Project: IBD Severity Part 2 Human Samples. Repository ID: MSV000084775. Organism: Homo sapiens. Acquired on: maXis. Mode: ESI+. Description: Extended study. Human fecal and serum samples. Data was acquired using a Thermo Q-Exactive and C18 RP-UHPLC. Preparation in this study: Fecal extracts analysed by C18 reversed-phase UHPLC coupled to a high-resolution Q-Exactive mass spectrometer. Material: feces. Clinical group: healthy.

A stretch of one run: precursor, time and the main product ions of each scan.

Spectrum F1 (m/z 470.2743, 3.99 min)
strong (>30%): 345.1813 346.1868
medium (5-30%): 126.0915 156.0757 166.0869 180.1012 285.1608 344.1730
weak (<5%): 271.1412

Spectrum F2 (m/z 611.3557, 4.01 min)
strong (>30%): 344.1730 468.2491 593.3340
medium (5-30%): 180.1022 301.1540 343.1615 469.2540 594.3368 595.3425 611.3492

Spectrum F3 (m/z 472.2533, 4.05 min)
strong (>30%): 180.1019
medium (5-30%): 124.0757 168.0668 181.1055 303.1695 347.1605

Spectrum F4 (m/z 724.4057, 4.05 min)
strong (>30%): 599.3058 600.3158
medium (5-30%): 180.1001 307.1325 331.1566 474.2219 601.3102 642.1441 722.4416

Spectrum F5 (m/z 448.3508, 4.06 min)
strong (>30%): 273.2207 430.3305
medium (5-30%): 128.0722 147.1158 161.1312 180.1022 274.2306 428.3168 431.3350 432.3332

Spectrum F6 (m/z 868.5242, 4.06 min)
strong (>30%): 220.1012 644.0303 801.0594 828.8574 853.3500

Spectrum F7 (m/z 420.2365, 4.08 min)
strong (>30%): 295.1440
medium (5-30%): 126.0908 180.1002 221.1067 235.1208 296.1481
weak (<5%): 236.1213

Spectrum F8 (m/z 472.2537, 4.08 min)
strong (>30%): 180.1020
medium (5-30%): 168.0666 168.1001 181.1046 303.1683 347.1663
weak (<5%): 124.0773

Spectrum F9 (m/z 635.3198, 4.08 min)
strong (>30%): 510.2246 511.2265
medium (5-30%): 171.1117 180.1046 217.0753 343.1265 512.2314
weak (<5%): 344.1323

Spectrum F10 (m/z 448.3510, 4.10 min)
strong (>30%): 430.3318 431.3344
medium (5-30%): 128.0711 161.1325 273.2217 432.3369
weak (<5%): 100.0762 255.2108 428.3145

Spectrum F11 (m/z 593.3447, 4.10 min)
strong (>30%): 343.1662 344.1729 345.1797 468.2507 469.2517 470.2632
medium (5-30%): 166.0868 346.1818 471.2684 591.3185

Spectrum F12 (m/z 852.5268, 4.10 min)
strong (>30%): 180.0999 459.1683 552.1851 709.2123 782.1646

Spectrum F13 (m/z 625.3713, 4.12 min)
strong (>30%): 622.0295
medium (5-30%): 344.1759 468.2502 469.2533 477.9880 540.0055 593.3328 594.3356 623.0303
weak (<5%): 475.9936

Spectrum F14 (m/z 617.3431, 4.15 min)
strong (>30%): 202.0840 327.1677 492.2468
medium (5-30%): 190.0848 315.1688 367.1609 470.2641 493.2493 540.0066 595.3475

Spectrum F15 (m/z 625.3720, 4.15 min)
strong (>30%): 622.0292
medium (5-30%): 180.1028 468.2524 469.2530 540.0070 593.3337 623.0325
weak (<5%): 344.1719 558.0164 594.3345

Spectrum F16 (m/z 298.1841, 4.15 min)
strong (>30%): 83.0863 126.0925 166.0863 178.0877 285.1595
medium (5-30%): 124.0765 152.0720 180.1016 212.1302 272.1527

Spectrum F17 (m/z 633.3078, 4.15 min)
strong (>30%): 401.1391 508.2124 509.2151
medium (5-30%): 345.1812 383.1284 402.1416 470.2600 510.2144 526.2202 595.3451

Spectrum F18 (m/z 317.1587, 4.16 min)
strong (>30%): 83.0856 126.0913
medium (5-30%): 134.0965 206.0502 218.0505 224.0593 242.0673 254.0725 296.1440 310.1508

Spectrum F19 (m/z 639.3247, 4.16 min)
strong (>30%): 345.1561 389.1447 514.2299 515.2337
medium (5-30%): 390.1515 470.2519 471.2449 595.3466 619.3013 637.3198

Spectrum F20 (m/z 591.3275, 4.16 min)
strong (>30%): 345.1813 470.2653
medium (5-30%): 344.1734 471.2686
weak (<5%): 346.1841

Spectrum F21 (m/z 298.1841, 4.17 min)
strong (>30%): 83.0858 124.0771 126.0919 166.0861 180.1006 272.1513 285.1588
medium (5-30%): 178.0871 213.1365 214.1435

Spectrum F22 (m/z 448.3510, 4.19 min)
strong (>30%): 430.3318 431.3350
medium (5-30%): 128.0706
weak (<5%): 161.1330 273.2226 432.3385

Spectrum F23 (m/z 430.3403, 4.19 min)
strong (>30%): 128.0706
medium (5-30%): 100.0749 129.0732 140.1076 147.1167 156.1004 161.1321 173.1359 255.2117 273.2197

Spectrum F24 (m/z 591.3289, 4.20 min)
strong (>30%): 345.1814 470.2652
medium (5-30%): 471.2696
weak (<5%): 344.1741 346.1850

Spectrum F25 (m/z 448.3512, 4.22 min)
strong (>30%): 128.0708 430.3315 431.3358
medium (5-30%): 161.1332
weak (<5%): 255.2108 273.2218 432.3382

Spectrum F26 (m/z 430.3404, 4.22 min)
strong (>30%): 128.0702
medium (5-30%): 100.0767 107.0877 110.0597 129.0748 147.1174 161.1338 255.2129 273.2221 412.3109

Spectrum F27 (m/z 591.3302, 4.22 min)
strong (>30%): 345.1823 470.2646
medium (5-30%): 126.0900 344.1758 346.1808 466.2359 471.2650
weak (<5%): 180.1038 343.1677

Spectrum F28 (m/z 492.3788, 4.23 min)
strong (>30%): 396.3277 414.3374
medium (5-30%): 397.3285 415.3405 416.3421 474.3609

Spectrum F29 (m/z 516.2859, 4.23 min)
strong (>30%): 396.3261
medium (5-30%): 165.0494 180.1025 213.0893 388.1275 397.3282 427.1638

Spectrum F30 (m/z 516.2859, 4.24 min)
strong (>30%): 180.1025 396.3262
medium (5-30%): 98.0973 122.0959 215.0658 375.1633 397.3277 398.3282 455.2234 513.3136

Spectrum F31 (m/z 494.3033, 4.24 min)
strong (>30%): 396.3295 414.3366 415.3392
medium (5-30%): 317.2484 397.3304 474.3543
weak (<5%): 475.3553

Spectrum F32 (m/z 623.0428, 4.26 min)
strong (>30%): 468.2503 477.9911 540.0093 558.0173 593.3296
medium (5-30%): 393.9698 413.9793 455.9919 475.9931 541.0113

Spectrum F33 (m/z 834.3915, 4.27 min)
strong (>30%): 180.1016
medium (5-30%): 181.1065 241.1173 305.1858 306.1850 530.1918 531.2021 832.3453
weak (<5%): 420.2230 527.6666

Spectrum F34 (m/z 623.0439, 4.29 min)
strong (>30%): 477.9906 540.0055 558.0141
medium (5-30%): 331.9545 393.9715 413.9757 415.9726 455.9887 475.9928 541.0071

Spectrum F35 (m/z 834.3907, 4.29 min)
strong (>30%): 180.1016
medium (5-30%): 181.1065 305.1870 530.1939
weak (<5%): 306.1899 531.2007

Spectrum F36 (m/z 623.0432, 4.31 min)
strong (>30%): 540.0054 558.0179
medium (5-30%): 331.9526 393.9689 413.9743 415.9729 455.9893 475.9923 477.9906 541.0062

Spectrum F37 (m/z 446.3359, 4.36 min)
strong (>30%): 128.0705 428.3147 429.3204 430.3331
medium (5-30%): 156.1024 161.1320 180.1005 255.2188 273.2253 431.3387

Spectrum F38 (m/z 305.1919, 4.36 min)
strong (>30%): 122.0966 182.1179
medium (5-30%): 108.0801 109.0899 119.0854 120.0829 123.0994 126.0919 164.1051 247.1832

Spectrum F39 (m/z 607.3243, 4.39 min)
strong (>30%): 180.1017 303.1707
medium (5-30%): 181.1052 182.1173 304.1739 482.2248
weak (<5%): 83.0845 138.0909 301.1506 317.1519

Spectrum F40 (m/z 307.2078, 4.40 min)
strong (>30%): 122.0964 182.1174
medium (5-30%): 83.0853 108.0809 109.0877 123.1004 164.1069 247.1801
weak (<5%): 119.0863

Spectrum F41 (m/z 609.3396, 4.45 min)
strong (>30%): 180.1020 303.1701
medium (5-30%): 164.0709 181.1066 304.1720 305.1790 320.1762 358.1886 484.2475 484.2765

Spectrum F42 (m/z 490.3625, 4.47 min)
strong (>30%): 135.0807 161.1326 273.2206 412.3244
medium (5-30%): 147.0813 255.2114 274.2257 395.2898 413.3220 443.3152

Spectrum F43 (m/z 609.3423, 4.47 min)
strong (>30%): 180.1014 303.1714
medium (5-30%): 124.0757 181.1068 304.1762 319.1597 347.1606 359.1890 484.2462 484.2808

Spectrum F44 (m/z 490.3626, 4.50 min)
strong (>30%): 255.2104 273.2216 412.3204
medium (5-30%): 135.0804 149.0953 161.1302 274.2267 395.2964 443.3165 472.3441

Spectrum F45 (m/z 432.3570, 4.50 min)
strong (>30%): 414.3380 415.3401
medium (5-30%): 84.0815 112.0766 161.1335 180.1032 255.2154 273.2221 416.3423 430.3380

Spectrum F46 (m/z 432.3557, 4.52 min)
strong (>30%): 112.0758 414.3377 415.3411
medium (5-30%): 84.0814 161.1322 255.2118 273.2210 416.3430
weak (<5%): 140.1100 180.1013

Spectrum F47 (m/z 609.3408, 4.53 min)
strong (>30%): 180.1020 303.1699
medium (5-30%): 164.0723 181.1057 182.0831 304.1746 305.1831 484.2539 485.2504
weak (<5%): 317.1457

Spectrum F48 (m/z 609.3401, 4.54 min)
strong (>30%): 180.1017 303.1707
medium (5-30%): 124.0746 164.0710 181.1070 182.0816 304.1750 484.2407 485.2487
weak (<5%): 317.1503

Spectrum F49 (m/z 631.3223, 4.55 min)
strong (>30%): 329.1469
medium (5-30%): 180.1023 202.0827 204.0658 206.0783 325.1522 326.1510 330.1586 331.1595
weak (<5%): 464.1740

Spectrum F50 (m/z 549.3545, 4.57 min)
strong (>30%): 299.1755 300.1830
medium (5-30%): 301.1875 424.2582 425.2676 426.2743

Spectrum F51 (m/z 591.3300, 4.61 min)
strong (>30%): 299.1397 466.2341
medium (5-30%): 300.1418 467.2378 468.2416
weak (<5%): 464.2209

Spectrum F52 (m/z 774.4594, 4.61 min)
strong (>30%): 180.1022 357.1832 482.2586 649.3588 650.3682
medium (5-30%): 157.0825 162.0995 470.2760 483.2676 651.3636

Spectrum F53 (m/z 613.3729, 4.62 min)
strong (>30%): 180.1020
medium (5-30%): 126.0918 181.1046 305.1820
weak (<5%): 486.2606

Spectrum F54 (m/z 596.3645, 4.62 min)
strong (>30%): 345.1795 467.2384 468.2394 470.2651 593.3292
medium (5-30%): 168.1062 180.1023 300.1456 344.1725 471.2662

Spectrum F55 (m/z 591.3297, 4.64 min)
strong (>30%): 299.1397 466.2344 467.2369
medium (5-30%): 300.1445
weak (<5%): 468.2361

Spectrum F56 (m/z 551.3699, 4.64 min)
strong (>30%): 301.1924 426.2757 427.2791
medium (5-30%): 299.1757 300.1837 302.1911
weak (<5%): 425.2697 549.3481

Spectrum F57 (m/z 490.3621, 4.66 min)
strong (>30%): 273.2213 412.3206 430.3315 431.3360
medium (5-30%): 161.1327 255.2109 274.2250 383.2949 384.2984 472.3433

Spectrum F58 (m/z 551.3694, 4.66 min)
strong (>30%): 301.1907 426.2781 427.2797
medium (5-30%): 180.1039 300.1799 302.1926 428.2836
weak (<5%): 299.1737 549.3356

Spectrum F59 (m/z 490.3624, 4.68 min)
strong (>30%): 273.2215 383.2949 412.3224 430.3316 431.3367
medium (5-30%): 161.1326 255.2120 274.2253 384.2967 472.3432

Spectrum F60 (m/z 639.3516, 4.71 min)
strong (>30%): 180.1023 347.1604
medium (5-30%): 181.1062 305.1874 331.1660 348.1626 470.2683
weak (<5%): 168.0652

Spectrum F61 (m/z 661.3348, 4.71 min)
strong (>30%): 315.1693 357.1420
medium (5-30%): 148.0759 180.1019 202.0831 316.1693 327.1692 358.1451 369.1356 661.3272

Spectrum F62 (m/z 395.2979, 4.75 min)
strong (>30%): 119.0854 123.0787 147.0805 157.1011 163.0754 175.1106 217.1568 273.1860 330.2396 360.2509

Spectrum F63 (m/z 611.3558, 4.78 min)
strong (>30%): 150.0906 168.1016 275.1759 293.1881
medium (5-30%): 166.0859 169.1028 180.1023 273.1619 291.1708 294.1915

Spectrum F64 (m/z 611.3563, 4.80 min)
strong (>30%): 150.0933 168.1025 180.1011 275.1769 293.1852
medium (5-30%): 169.1069 294.1872 321.1773 373.8387 415.3018

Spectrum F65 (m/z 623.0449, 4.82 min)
strong (>30%): 477.9903 540.0045 558.0189
medium (5-30%): 351.9609 393.9716 413.9769 415.9733 455.9869 475.9931 541.0079

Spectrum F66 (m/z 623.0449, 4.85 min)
strong (>30%): 477.9898 540.0059
medium (5-30%): 125.9906 393.9713 413.9779 415.9706 455.9882 475.9956 541.0089 558.0181

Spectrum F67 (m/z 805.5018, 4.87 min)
strong (>30%): 180.1022 209.1288 305.1852 513.3069 514.3107
medium (5-30%): 148.1111 181.1049 293.1883 306.1896 501.3081

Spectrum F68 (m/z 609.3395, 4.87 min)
strong (>30%): 301.1541
medium (5-30%): 168.1029 180.1028 188.9200 288.1431 293.1861 302.1573 305.1532 359.2154 473.0802

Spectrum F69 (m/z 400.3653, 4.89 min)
strong (>30%): 180.1003 398.3425
medium (5-30%): 98.0984 126.0878 133.0971 150.0907 168.1017 169.1071 325.7033 343.2025

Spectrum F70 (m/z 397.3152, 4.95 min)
strong (>30%): 115.9645 121.1011 327.0133

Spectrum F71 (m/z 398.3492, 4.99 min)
strong (>30%): 64.9757 86.0618 94.0776 98.0971 117.0713 168.1052 228.0027 245.0379 249.0267 250.9138

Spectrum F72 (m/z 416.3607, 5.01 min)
strong (>30%): 161.1331 255.2119 273.2205 398.3419 399.3433
medium (5-30%): 105.0701 124.1120 126.1287 162.1342 256.2123

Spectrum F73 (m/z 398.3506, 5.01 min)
strong (>30%): 98.0981 105.0144 207.0512 228.0971 381.3130

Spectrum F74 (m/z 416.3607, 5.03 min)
strong (>30%): 161.1333 255.2113 273.2227 398.3429
medium (5-30%): 107.0844 124.1130 147.1164 159.1163 274.2267 399.3453

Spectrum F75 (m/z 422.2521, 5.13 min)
strong (>30%): 130.0654
medium (5-30%): 108.0809 131.0682 168.1015 180.1018
weak (<5%): 126.0917

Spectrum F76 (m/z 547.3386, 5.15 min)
strong (>30%): 255.1496 422.2445
medium (5-30%): 256.1505 423.2488

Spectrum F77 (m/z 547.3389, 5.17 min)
strong (>30%): 255.1491 422.2438
medium (5-30%): 423.2478

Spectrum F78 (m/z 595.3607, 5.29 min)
strong (>30%): 180.1023
medium (5-30%): 181.1066 303.1746 345.1863 347.1560 470.2617 471.2760 569.2004
weak (<5%): 124.0724 346.1826

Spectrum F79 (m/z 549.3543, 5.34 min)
strong (>30%): 180.1016
medium (5-30%): 134.0965 180.0485 181.1046 245.1676 257.1669 258.1683 372.1494 424.2696

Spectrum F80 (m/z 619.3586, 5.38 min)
strong (>30%): 202.0844 315.1681 540.0051
medium (5-30%): 203.0868 313.1542 316.1714 327.1687 328.1734 477.9879 558.0204

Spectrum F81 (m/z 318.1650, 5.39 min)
strong (>30%): 180.1024
medium (5-30%): 83.0853 181.1048 206.0488 224.0586 242.0690 243.0761
weak (<5%): 225.0647

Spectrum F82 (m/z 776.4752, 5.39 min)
strong (>30%): 180.1023 484.2818
medium (5-30%): 181.1053 305.1888 359.1908 485.2831

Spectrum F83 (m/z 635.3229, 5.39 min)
strong (>30%): 180.1023 331.1339 349.1425 367.1551 456.2187 510.2292
medium (5-30%): 368.1593 385.1441 511.2310 635.3135

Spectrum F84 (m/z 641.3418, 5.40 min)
strong (>30%): 224.0663 337.1498 621.3235
medium (5-30%): 180.1023 315.1692 338.1547 349.1500 355.1595 496.2375 622.3267

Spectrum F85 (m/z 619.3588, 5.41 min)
strong (>30%): 202.0840 315.1680 327.1680
medium (5-30%): 148.0732 180.1019 203.0874 316.1719 328.1718
weak (<5%): 510.2286 540.0057

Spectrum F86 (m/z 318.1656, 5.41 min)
strong (>30%): 180.1020 206.0495
medium (5-30%): 181.1053 207.0518 224.0597 242.0703
weak (<5%): 126.0915

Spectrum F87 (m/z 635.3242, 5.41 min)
strong (>30%): 180.1015 331.1325 349.1441 367.1534 456.2179 510.2271
medium (5-30%): 350.1458 368.1584 385.1451 511.2299

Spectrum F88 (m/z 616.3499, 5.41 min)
strong (>30%): 180.1017 315.1678 327.1683
medium (5-30%): 181.1054 202.0844 305.1862 316.1712 328.1701 510.2267
weak (<5%): 456.2166

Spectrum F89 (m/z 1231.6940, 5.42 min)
strong (>30%): 619.3444 635.3127 636.3097 641.3250
medium (5-30%): 639.3210 642.3335

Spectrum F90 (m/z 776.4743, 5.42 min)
strong (>30%): 180.1017 484.2815 485.2828
medium (5-30%): 181.1028 305.1862 359.1979 486.2870
weak (<5%): 306.1908

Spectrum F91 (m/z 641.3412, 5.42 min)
strong (>30%): 224.0659 337.1495 621.3198
medium (5-30%): 212.0653 315.1722 349.1515 355.1600 496.2402 514.2495 622.3231

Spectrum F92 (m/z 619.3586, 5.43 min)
strong (>30%): 202.0846 315.1682 327.1685
medium (5-30%): 148.0731 180.1020 203.0870 316.1712 328.1714 477.9882 540.0059

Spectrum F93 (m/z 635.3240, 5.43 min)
strong (>30%): 331.1329 349.1443 367.1542 456.2159 510.2278
medium (5-30%): 180.1005 332.1358 368.1559 385.1427 511.2354

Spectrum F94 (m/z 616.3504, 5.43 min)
strong (>30%): 180.1027 315.1681 327.1677
medium (5-30%): 181.1050 202.0842 305.1848 316.1722 328.1708 510.2244

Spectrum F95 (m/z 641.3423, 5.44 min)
strong (>30%): 224.0658 337.1504 621.3228
medium (5-30%): 180.1007 315.1683 338.1533 349.1476 355.1612 371.1483 514.2483

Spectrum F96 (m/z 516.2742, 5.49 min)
strong (>30%): 447.2409 465.2536 467.2639
medium (5-30%): 136.9194 413.2393 414.2462 429.2349 431.2414 449.2553 466.2544

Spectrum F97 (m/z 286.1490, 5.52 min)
strong (>30%): 115.0536 135.0441 143.0501 201.0554
medium (5-30%): 103.0566 155.0620 171.0473 172.0483 173.0626 202.0621

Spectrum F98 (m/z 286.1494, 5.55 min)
strong (>30%): 115.0539 135.0438 143.0495 171.0443 201.0543
medium (5-30%): 112.0749 116.0563 159.0442 173.0595 202.0575

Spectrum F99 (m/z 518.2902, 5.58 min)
strong (>30%): 413.2360 431.2464 432.2484 449.2565
medium (5-30%): 395.2256 397.2400 414.2382 433.2528 450.2611 495.2673

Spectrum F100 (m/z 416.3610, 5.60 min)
strong (>30%): 147.1182 149.1332 159.1165 255.2101 256.2135 273.2222 357.2743 398.3380
medium (5-30%): 109.1005 399.3290
